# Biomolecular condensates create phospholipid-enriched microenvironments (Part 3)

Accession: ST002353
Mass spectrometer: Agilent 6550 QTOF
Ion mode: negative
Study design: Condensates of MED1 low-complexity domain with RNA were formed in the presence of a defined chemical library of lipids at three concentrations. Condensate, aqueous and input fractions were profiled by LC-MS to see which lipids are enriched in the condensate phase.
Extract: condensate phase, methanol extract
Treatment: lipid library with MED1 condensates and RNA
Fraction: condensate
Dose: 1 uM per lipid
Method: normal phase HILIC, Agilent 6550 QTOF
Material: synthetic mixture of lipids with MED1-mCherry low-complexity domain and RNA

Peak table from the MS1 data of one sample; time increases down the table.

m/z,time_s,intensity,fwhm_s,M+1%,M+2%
286.875,91,2.2e4,5,-,-
241.144,91,1.9e4,20,-,-
327.180,91,1.9e4,17,-,-
137.025,91,1.6e4,4,-,-
326.991,91,1.5e4,5,-,-
358.999,91,1.4e4,7,-,-
425.150,91,1.4e4,5,-,-
431.312,91,1.2e4,5,-,-
418.273,92,3.1e4,12,-,-
209.155,92,3.0e4,5,-,-
368.956,92,2.6e4,4,-,-
254.903,92,2.6e4,4,-,-
285.207,92,2.3e4,10,-,-
315.254,92,2.1e4,4,-,-
118.993,92,2.1e4,7,-,-
327.254,92,2.0e4,11,-,-
300.016,92,1.9e4,10,-,-
658.064,92,1.8e4,13,-,-
434.266,92,1.7e4,13,-,-
621.129,92,1.6e4,11,-,-
327.216,92,1.6e4,6,-,-
499.008,92,1.6e4,5,-,-
134.995,92,1.3e4,6,-,-
429.012,92,1.2e4,5,-,-
465.297,93,4.2e4,4,-,-
363.159,93,4.1e4,6,-,-
919.229,93,4.0e4,11,40,-
429.925,93,3.3e4,6,-,-
627.137,93,3.3e4,13,-,-
83.025,93,3.1e4,5,-,-
144.992,93,2.7e4,7,-,-
243.087,93,2.6e4,9,-,-
223.134,93,2.0e4,22,-,-
234.158,93,2.0e4,5,-,-
276.997,93,1.6e4,7,-,-
409.169,93,1.6e4,8,-,-
433.219,93,1.5e4,10,-,-
237.149,93,1.5e4,5,-,-
487.232,93,1.4e4,11,-,-
329.233,93,1.4e4,9,-,-
